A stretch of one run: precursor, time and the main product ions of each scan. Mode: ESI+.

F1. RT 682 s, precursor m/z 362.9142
-----
(158.9636 100)
(90.9761 59)
(226.9509 36)
(240.0524 24)
(263.1189 18)
(242.0459 18)
(230.0592 17)
(149.1139 15)
(232.0561 14)
(305.1678 14)
-----

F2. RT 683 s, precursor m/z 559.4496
-----
(226.9458 100)
(200.9506 95)
(216.9217 86)
(218.9158 66)
(419.3462 65)
(405.3398 60)
(318.9908 55)
(218.1185 54)
(150.1192 52)
(342.9294 48)
-----

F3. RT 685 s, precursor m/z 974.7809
-----
(430.9128 100)
(226.9518 81)
(362.9313 72)
(498.8982 66)
(566.8851 62)
(702.8752 33)
(634.8719 31)
(158.9647 26)
(380.0834 17)
(404.9960 15)
-----

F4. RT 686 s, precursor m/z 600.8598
-----
(302.2436 100)
(226.9522 97)
(362.9268 39)
(158.9651 32)
(430.9130 32)
(498.9050 26)
(294.9340 23)
(206.1134 21)
(566.8842 19)
(336.9285 13)
-----

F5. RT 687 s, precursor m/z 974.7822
-----
(430.9150 100)
(566.8907 74)
(226.9511 43)
(498.9016 36)
(634.8859 27)
(362.9232 20)
(702.8704 18)
(770.8712 18)
(568.9000 15)
(294.9397 14)
-----

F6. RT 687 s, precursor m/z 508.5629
-----
(265.1871 100)
(242.9459 97)
(226.9465 93)
(221.9840 86)
(506.3073 86)
(218.9699 82)
(256.3018 79)
(216.9221 67)
(270.3094 67)
(284.3440 61)
-----

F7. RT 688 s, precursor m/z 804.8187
-----
(226.9520 100)
(430.9165 67)
(362.9242 47)
(294.9322 32)
(498.8976 24)
(530.8404 23)
(566.8901 20)
(227.9593 19)
(420.8850 18)
(610.4807 16)
-----

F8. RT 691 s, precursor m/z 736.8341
-----
(226.9512 100)
(430.9102 74)
(362.9231 33)
(158.9627 28)
(702.8699 25)
(265.2144 18)
(265.9523 17)
(150.1312 17)
(256.9504 16)
(709.8104 16)
-----

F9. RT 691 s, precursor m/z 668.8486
-----
(226.9505 100)
(158.9616 53)
(362.9221 46)
(430.9152 34)
(498.8930 28)
(634.9106 21)
(326.9120 17)
(207.9666 16)
(432.9145 15)
(243.9441 14)
-----

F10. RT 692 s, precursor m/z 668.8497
-----
(226.9486 100)
(430.9163 64)
(362.9281 47)
(158.9642 26)
(634.8732 21)
(502.8721 17)
(200.9529 13)
(379.0674 13)
(627.0240 13)
(499.9176 12)
-----

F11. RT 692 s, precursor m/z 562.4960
-----
(158.9624 100)
(226.9506 97)
(262.2458 46)
(280.2702 46)
(271.8944 45)
(271.1205 40)
(519.2554 40)
(230.9223 39)
(362.9303 39)
(292.9171 38)
-----

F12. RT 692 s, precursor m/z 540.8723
-----
(200.9495 100)
(266.2792 28)
(226.9562 26)
(522.5226 24)
(256.2672 22)
(158.9613 20)
(285.2934 20)
(284.2957 19)
(129.9839 18)
(523.5246 15)
-----

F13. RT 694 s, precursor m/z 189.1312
-----
(149.1219 100)
(134.0980 74)
(135.0996 29)
(134.0754 21)
(119.0587 17)
(131.0713 17)
(159.0888 16)
(106.0641 15)
(150.1299 15)
(174.1213 15)
-----

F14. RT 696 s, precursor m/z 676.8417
-----
(336.9240 100)
(226.9556 72)
(265.9629 45)
(404.9122 38)
(294.9372 37)
(401.9465 36)
(158.9625 31)
(472.9098 31)
(200.9488 30)
(431.8981 26)
-----

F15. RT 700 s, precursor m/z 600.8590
-----
(226.9523 100)
(430.9156 30)
(158.9640 29)
(362.9269 21)
(533.4554 12)
(498.9041 12)
(200.9500 11)
(437.8737 10)
(598.5748 10)
(431.3543 10)
-----

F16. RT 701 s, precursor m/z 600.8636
-----
(226.9526 100)
(362.9261 62)
(430.9172 30)
(498.9019 21)
(533.4510 14)
(326.9003 14)
(566.8839 13)
(437.1802 12)
(534.4701 12)
(555.4134 11)
-----

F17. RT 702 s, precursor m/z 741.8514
-----
(226.9521 100)
(336.9303 66)
(265.9609 55)
(333.9447 50)
(430.9198 42)
(401.9413 31)
(404.9146 30)
(200.9494 28)
(475.1243 20)
(616.5695 19)
-----

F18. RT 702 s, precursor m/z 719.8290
-----
(226.9525 100)
(243.9426 33)
(242.9290 23)
(158.9662 23)
(362.9260 20)
(540.8795 13)
(717.5500 13)
(364.0049 13)
(216.9211 12)
(312.0177 12)
-----

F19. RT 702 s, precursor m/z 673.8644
-----
(200.9533 100)
(265.9630 82)
(226.9515 50)
(336.9333 29)
(362.9241 27)
(401.9427 23)
(475.3933 22)
(575.4668 19)
(264.9275 18)
(430.9204 18)
-----

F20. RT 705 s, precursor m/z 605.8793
-----
(336.9295 100)
(226.9521 64)
(200.9518 60)
(265.9669 58)
(362.9340 30)
(401.9265 29)
(404.9240 27)
(370.9909 22)
(454.2131 22)
(129.9880 19)
-----

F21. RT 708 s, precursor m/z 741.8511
-----
(336.9254 100)
(226.9512 95)
(200.9503 47)
(265.9636 45)
(430.9116 39)
(404.9129 32)
(158.9610 21)
(285.0816 20)
(515.8929 19)
(200.9799 19)
-----

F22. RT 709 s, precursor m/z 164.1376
-----
(135.1043 100)
(134.0967 68)
(149.1204 21)
(148.1132 21)
(120.0810 20)
(121.0874 11)
(106.0651 9)
(91.0536 8)
(146.0965 8)
(105.0561 7)
-----

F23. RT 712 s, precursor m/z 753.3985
-----
(685.4359 100)
(686.4363 71)
(687.4455 17)
(226.9496 14)
(200.9554 10)
(710.3735 9)
(709.3810 8)
(402.0100 7)
(481.2730 7)
(472.2995 6)
-----

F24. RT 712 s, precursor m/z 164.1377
-----
(135.1046 100)
(134.0966 39)
(149.1201 32)
(148.1132 22)
(136.1078 18)
(120.0806 13)
(147.1056 11)
(121.0891 7)
(133.0789 6)
(132.0798 5)
-----

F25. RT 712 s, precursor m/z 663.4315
-----
(551.3303 100)
(607.3907 83)
(495.2680 63)
(552.3308 39)
(496.2630 30)
(226.9559 27)
(608.3948 27)
(336.9274 26)
(439.2110 16)
(420.8850 15)
-----

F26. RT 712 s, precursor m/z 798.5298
-----
(136.1121 100)
(430.9138 23)
(226.9520 18)
(362.9404 16)
(137.1138 13)
(579.9097 11)
(686.4360 10)
(776.9053 9)
(134.1008 8)
(683.2170 8)
-----

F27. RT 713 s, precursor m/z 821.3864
-----
(685.4355 100)
(686.4356 72)
(158.9646 29)
(687.4285 25)
(226.9502 22)
(430.9138 21)
(395.2662 20)
(378.9237 20)
(592.4905 20)
(351.3763 18)
-----

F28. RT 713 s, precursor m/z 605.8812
-----
(200.9513 100)
(265.9621 35)
(158.9617 25)
(226.9518 17)
(129.9890 15)
(579.9421 13)
(197.9747 12)
(336.9275 11)
(207.1012 11)
(331.1978 10)
-----

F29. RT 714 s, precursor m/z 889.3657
-----
(226.9500 100)
(201.0769 14)
(411.1423 14)
(227.0853 13)
(336.9240 13)
(498.8968 13)
(537.9160 13)
(685.4369 13)
(362.9327 13)
(158.9586 13)
-----

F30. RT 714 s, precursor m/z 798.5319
-----
(136.1115 100)
(226.9532 63)
(566.8875 27)
(352.8936 26)
(177.9403 23)
(294.9298 21)
(344.1542 20)
(304.9754 19)
(336.9309 19)
(404.9153 19)
-----

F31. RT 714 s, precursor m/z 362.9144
-----
(158.9633 100)
(226.9522 42)
(90.9769 26)
(230.0636 19)
(232.0565 18)
(305.1361 17)
(240.0508 16)
(90.9921 15)
(231.0608 14)
(361.2440 13)
-----

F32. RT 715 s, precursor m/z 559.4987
-----
(158.9673 100)
(226.9510 87)
(318.1024 50)
(336.9188 47)
(411.2909 43)
(218.9253 43)
(358.1490 43)
(556.5510 43)
(557.4668 42)
(230.9247 39)
-----

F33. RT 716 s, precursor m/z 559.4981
-----
(218.9261 100)
(226.9555 74)
(251.1277 66)
(200.9539 63)
(536.0389 59)
(216.9223 58)
(431.3586 56)
(158.9631 55)
(455.1491 51)
(377.1096 50)
-----

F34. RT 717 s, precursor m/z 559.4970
-----
(226.9500 100)
(217.9159 41)
(218.9218 40)
(554.7442 35)
(158.9623 34)
(174.0146 34)
(217.1175 33)
(403.3111 33)
(434.8804 33)
(299.9133 32)
-----

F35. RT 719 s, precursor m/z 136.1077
-----
(121.0880 100)
(120.0809 41)
(136.1110 31)
(106.0665 15)
(122.0913 14)
(134.0959 13)
(119.0711 8)
(103.0554 6)
(92.0533 5)
(94.0651 5)
-----

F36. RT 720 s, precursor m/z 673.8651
-----
(226.9505 100)
(265.9598 86)
(200.9532 46)
(336.9252 40)
(362.9322 38)
(129.9852 36)
(404.9106 26)
(158.9601 21)
(333.9593 20)
(310.9293 19)
-----

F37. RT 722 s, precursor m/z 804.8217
-----
(226.9520 100)
(430.9069 68)
(362.9266 52)
(294.9394 37)
(498.9011 30)
(265.9621 25)
(515.8903 23)
(770.8573 22)
(801.5613 22)
(634.8983 20)
-----

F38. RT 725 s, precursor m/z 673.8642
-----
(226.9864 100)
(336.9816 48)
(200.9837 45)
(266.0055 24)
(158.9892 23)
(354.0300 17)
(404.9771 17)
(304.2297 17)
(537.9956 15)
(268.9742 15)
-----

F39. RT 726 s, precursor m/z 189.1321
-----
(134.1104 100)
(149.1352 75)
(148.1267 24)
(135.1151 21)
(174.1484 13)
(108.9139 13)
(146.1094 12)
(173.1230 12)
(158.1101 11)
(128.9782 11)
-----

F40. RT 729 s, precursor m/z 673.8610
-----
(200.9515 100)
(226.9489 84)
(265.9587 69)
(158.9611 68)
(336.9218 60)
(362.9069 31)
(228.9534 29)
(446.9067 27)
(227.0452 24)
(401.9571 23)
-----

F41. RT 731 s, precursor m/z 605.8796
-----
(200.9539 100)
(265.9599 73)
(226.9513 68)
(129.9886 48)
(158.9642 34)
(197.9747 33)
(378.9245 24)
(310.9039 22)
(207.1103 21)
(404.9200 21)
-----

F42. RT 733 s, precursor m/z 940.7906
-----
(226.9537 100)
(362.9300 33)
(430.9245 31)
(669.1842 28)
(566.8870 25)
(498.9105 22)
(451.2351 22)
(265.9708 21)
(633.0959 18)
(431.9070 17)
-----

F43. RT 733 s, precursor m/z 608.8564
-----
(200.9538 100)
(543.4687 29)
(227.9557 26)
(243.9446 26)
(129.9930 23)
(226.9536 23)
(336.9301 22)
(198.9544 17)
(137.1307 15)
(158.9647 15)
-----

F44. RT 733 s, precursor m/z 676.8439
-----
(336.9294 100)
(226.9521 80)
(404.9182 73)
(200.9507 50)
(265.9637 49)
(430.9249 35)
(472.9045 33)
(362.9287 31)
(405.9142 30)
(337.9382 28)
-----

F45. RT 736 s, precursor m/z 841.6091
-----
(430.9171 100)
(362.9293 76)
(226.9521 61)
(294.9401 25)
(566.8890 19)
(158.9647 19)
(498.9028 19)
(431.9223 18)
(363.9272 13)
(702.8781 10)
-----

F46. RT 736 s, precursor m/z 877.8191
-----
(226.9514 100)
(430.9160 52)
(472.8917 33)
(401.9388 32)
(469.9243 32)
(540.8961 31)
(404.9165 26)
(537.9227 26)
(129.9935 20)
(327.9262 20)
-----

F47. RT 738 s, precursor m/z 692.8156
-----
(226.9498 100)
(352.8997 42)
(430.9206 29)
(200.9469 29)
(420.8793 29)
(216.9219 24)
(265.9738 19)
(307.0132 19)
(546.9158 19)
(204.9986 19)
-----

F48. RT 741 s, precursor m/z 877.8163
-----
(226.9502 100)
(430.9146 46)
(469.9173 33)
(364.9336 28)
(472.8962 26)
(362.9266 26)
(294.9291 24)
(540.8875 23)
(566.9210 22)
(336.9344 21)
-----

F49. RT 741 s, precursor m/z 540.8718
-----
(200.9501 100)
(226.9500 42)
(197.9729 39)
(129.9823 33)
(135.0011 26)
(265.9622 25)
(473.3446 20)
(261.1174 18)
(215.1070 14)
(362.9305 14)
-----

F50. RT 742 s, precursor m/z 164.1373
-----
(135.1039 100)
(134.0969 49)
(120.0797 21)
(148.1115 19)
(149.1177 15)
(146.0964 13)
(136.1054 12)
(105.0572 8)
(121.0890 8)
(92.0604 7)
-----

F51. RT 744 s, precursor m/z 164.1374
-----
(135.1031 100)
(134.0963 94)
(120.0818 38)
(149.1192 33)
(148.1124 20)
(136.1037 10)
(91.0568 10)
(146.0988 9)
(133.0934 9)
(119.0667 9)
-----

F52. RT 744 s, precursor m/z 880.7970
-----
(226.9527 100)
(608.8794 46)
(537.9216 27)
(430.9047 26)
(472.8993 26)
(676.8851 24)
(362.9323 24)
(878.5899 24)
(566.8859 23)
(158.9629 21)
-----

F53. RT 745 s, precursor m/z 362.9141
-----
(158.9625 100)
(226.9476 56)
(232.0554 36)
(230.0569 35)
(90.9775 27)
(134.0928 14)
(162.0488 14)
(176.9723 14)
(317.1625 13)
(320.0968 13)
-----

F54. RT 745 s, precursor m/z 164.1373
-----
(135.1028 100)
(134.0956 98)
(120.0813 37)
(148.1109 20)
(136.1054 18)
(149.1205 17)
(107.0762 13)
(93.0751 12)
(119.0839 12)
(121.0903 12)
-----

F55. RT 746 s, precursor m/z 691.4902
-----
(226.9468 100)
(158.9651 58)
(573.4835 53)
(216.9219 45)
(362.9175 41)
(141.0151 38)
(265.9592 38)
(200.9511 34)
(336.9189 23)
(472.8861 23)
-----

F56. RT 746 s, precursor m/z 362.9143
-----
(158.9644 100)
(90.9765 48)
(227.9537 36)
(226.9506 30)
(230.0598 22)
(242.0439 22)
(347.2230 20)
(161.0581 18)
(233.0509 17)
(240.0550 17)
-----

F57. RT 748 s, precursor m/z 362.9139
-----
(158.9652 100)
(230.0603 45)
(226.9537 27)
(240.0558 19)
(242.0504 16)
(166.1618 13)
(90.9908 13)
(204.1796 13)
(90.9767 12)
(139.0166 12)
-----

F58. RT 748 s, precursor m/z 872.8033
-----
(226.9508 100)
(430.9101 54)
(634.8809 34)
(362.9290 33)
(498.9055 30)
(702.8699 29)
(838.8205 24)
(500.9073 21)
(566.8884 21)
(244.9194 18)
-----

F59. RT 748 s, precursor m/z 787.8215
-----
(226.9522 100)
(362.9265 36)
(265.9554 27)
(242.9250 22)
(336.9387 20)
(741.8973 20)
(310.9219 19)
(158.9694 18)
(430.9080 18)
(375.9441 16)
-----

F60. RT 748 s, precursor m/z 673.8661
-----
(265.9629 100)
(200.9520 49)
(158.9650 40)
(226.9528 36)
(472.9103 21)
(404.9061 20)
(197.9755 18)
(379.9239 18)
(267.9650 17)
(302.9931 16)
-----

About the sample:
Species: Acropora yongei
Mass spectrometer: maXis
Preparation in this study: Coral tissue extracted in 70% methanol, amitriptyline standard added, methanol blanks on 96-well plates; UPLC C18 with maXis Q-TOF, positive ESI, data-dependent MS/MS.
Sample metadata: extract: 70% methanol; material: coral tissue extract; method: C18 UPLC, positive ESI, maXis Q-TOF
Data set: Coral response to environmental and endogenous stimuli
